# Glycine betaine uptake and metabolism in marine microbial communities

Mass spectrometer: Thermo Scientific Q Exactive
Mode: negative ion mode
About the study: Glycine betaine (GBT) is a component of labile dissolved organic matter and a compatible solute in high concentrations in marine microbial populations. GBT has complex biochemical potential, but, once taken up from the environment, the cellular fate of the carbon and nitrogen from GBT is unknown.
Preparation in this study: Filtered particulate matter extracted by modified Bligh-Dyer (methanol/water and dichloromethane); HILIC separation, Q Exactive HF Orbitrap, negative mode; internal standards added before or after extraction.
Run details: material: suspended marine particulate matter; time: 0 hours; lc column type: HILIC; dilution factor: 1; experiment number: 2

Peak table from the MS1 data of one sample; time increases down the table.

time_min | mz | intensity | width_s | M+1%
10.07 | 99.0188 | 1.7e5 | 7 | -
10.07 | 138.0663 | 1.3e5 | 8 | -
10.07 | 76.9688 | 9.6e4 | 13 | -
10.09 | 129.0912 | 1.4e5 | 34 | -
10.09 | 122.9665 | 7.6e4 | 7 | -
10.12 | 89.0233 | 1.0e5 | 19 | -
10.13 | 166.0536 | 4.7e5 | 64 | -
10.13 | 189.0025 | 2.1e5 | 11 | -
10.13 | 61.0169 | 2.0e5 | 14 | -
10.15 | 115.0753 | 3.0e5 | 51 | -
10.15 | 246.9936 | 1.7e5 | 10 | -
10.17 | 335.0500 | 5.3e5 | 9 | -
10.17 | 145.0511 | 4.9e5 | 16 | -
10.17 | 60.9569 | 2.1e5 | 13 | -
10.17 | 116.0060 | 1.9e5 | 14 | -
10.17 | 414.1635 | 1.7e5 | 13 | -
10.17 | 189.0775 | 1.6e5 | 15 | -
10.17 | 166.0125 | 1.4e5 | 8 | -
10.17 | 162.9593 | 1.2e5 | 9 | -
10.18 | 85.0283 | 2.7e5 | 21 | -
10.18 | 237.1244 | 1.6e5 | 41 | -
10.18 | 74.0235 | 1.5e5 | 8 | -
10.20 | 60.8696 | 6.1e5 | 6 | -
10.20 | 182.0313 | 2.2e5 | 14 | -
10.20 | 249.9703 | 1.5e5 | 27 | -
10.20 | 207.0007 | 1.4e5 | 8 | -
10.21 | 138.0187 | 1.7e5 | 59 | -
10.21 | 101.0233 | 1.3e5 | 19 | -
10.21 | 262.9077 | 9.0e4 | 11 | -
10.23 | 255.2331 | 5.8e5 | 182 | -
10.23 | 283.2645 | 3.9e5 | 88 | -
10.26 | 123.9010 | 4.4e5 | 77 | -
10.26 | 63.9995 | 1.6e5 | 10 | -
10.26 | 244.9032 | 8.0e4 | 6 | -
10.27 | 60.9565 | 3.1e5 | 60 | -
10.30 | 114.9352 | 2.4e5 | 43 | -
10.32 | 171.1383 | 1.7e5 | 27 | -
10.32 | 114.0185 | 1.4e5 | 22 | -
10.32 | 234.9689 | 9.5e4 | 7 | -
10.33 | 60.8696 | 6.3e5 | 4 | -
10.33 | 81.0446 | 2.9e5 | 12 | -
10.33 | 95.0239 | 2.4e5 | 16 | -
10.33 | 147.0667 | 2.3e5 | 32 | -
10.33 | 84.0079 | 2.3e5 | 13 | -
10.33 | 227.9837 | 1.8e5 | 12 | -
10.33 | 65.9972 | 1.4e5 | 10 | -
10.33 | 80.0105 | 1.4e5 | 27 | -
10.35 | 257.9393 | 1.6e5 | 8 | -
10.35 | 293.1761 | 1.0e5 | 31 | -
10.36 | 203.0922 | 2.7e5 | 12 | -
10.36 | 272.9245 | 1.3e5 | 12 | -
10.36 | 187.0618 | 9.8e4 | 9 | -
10.38 | 167.0124 | 2.6e5 | 23 | -
10.42 | 227.9799 | 2.0e5 | 29 | -
10.42 | 122.9665 | 1.6e5 | 33 | -
10.42 | 141.0004 | 1.2e5 | 8 | -
10.44 | 143.1068 | 2.7e5 | 40 | -
10.44 | 115.0390 | 1.7e5 | 148 | -
10.44 | 134.9810 | 1.1e5 | 22 | -
10.45 | 181.0712 | 1.5e5 | 17 | -
10.45 | 256.9111 | 1.2e5 | 13 | -
10.47 | 61.0168 | 2.6e5 | 6 | -
10.49 | 61.0269 | 3.3e5 | 40 | -
10.49 | 129.0547 | 1.2e5 | 5 | -
10.52 | 93.0334 | 2.8e5 | 48 | -
10.52 | 116.9334 | 1.3e5 | 38 | -
10.53 | 253.0931 | 4.2e5 | 15 | -
10.53 | 256.8907 | 1.4e5 | 26 | -
10.53 | 190.9744 | 1.2e5 | 17 | -
10.53 | 162.9593 | 1.2e5 | 19 | -
10.53 | 128.0343 | 1.0e5 | 8 | -
10.55 | 150.0664 | 3.4e5 | 6 | -
10.55 | 80.0106 | 1.6e5 | 6 | -
10.55 | 244.9036 | 1.5e5 | 12 | -
10.55 | 133.9841 | 1.2e5 | 8 | -
10.56 | 148.0507 | 4.7e5 | 6 | -
10.56 | 105.0447 | 4.1e5 | 9 | -
10.56 | 163.0617 | 3.8e5 | 6 | -
10.56 | 122.0349 | 3.7e5 | 4 | -
10.56 | 157.0511 | 3.6e5 | 10 | -
10.56 | 92.0243 | 3.6e5 | 11 | -
10.56 | 133.0510 | 3.2e5 | 9 | -
10.56 | 177.0775 | 2.6e5 | 9 | -
10.56 | 124.0506 | 2.2e5 | 8 | -
10.56 | 138.0663 | 2.2e5 | 10 | -
10.56 | 111.0553 | 2.1e5 | 24 | -
10.56 | 60.9746 | 1.7e5 | 15 | -
10.56 | 189.0774 | 1.6e5 | 15 | -
10.56 | 99.0188 | 1.2e5 | 7 | -
10.58 | 245.0431 | 3.5e5 | 11 | -
10.58 | 61.0057 | 2.0e5 | 7 | -
10.58 | 222.9298 | 9.3e4 | 12 | -
10.58 | 228.9319 | 9.3e4 | 12 | -
10.61 | 102.0549 | 1.8e5 | 14 | -
10.61 | 137.0347 | 9.0e4 | 19 | -
10.62 | 61.0025 | 5.6e5 | 9 | -
10.64 | 227.9831 | 1.9e5 | 19 | -
10.66 | 173.0814 | 3.9e5 | 13 | -
10.69 | 60.9667 | 1.4e5 | 10 | -
10.69 | 135.0289 | 1.3e5 | 13 | -
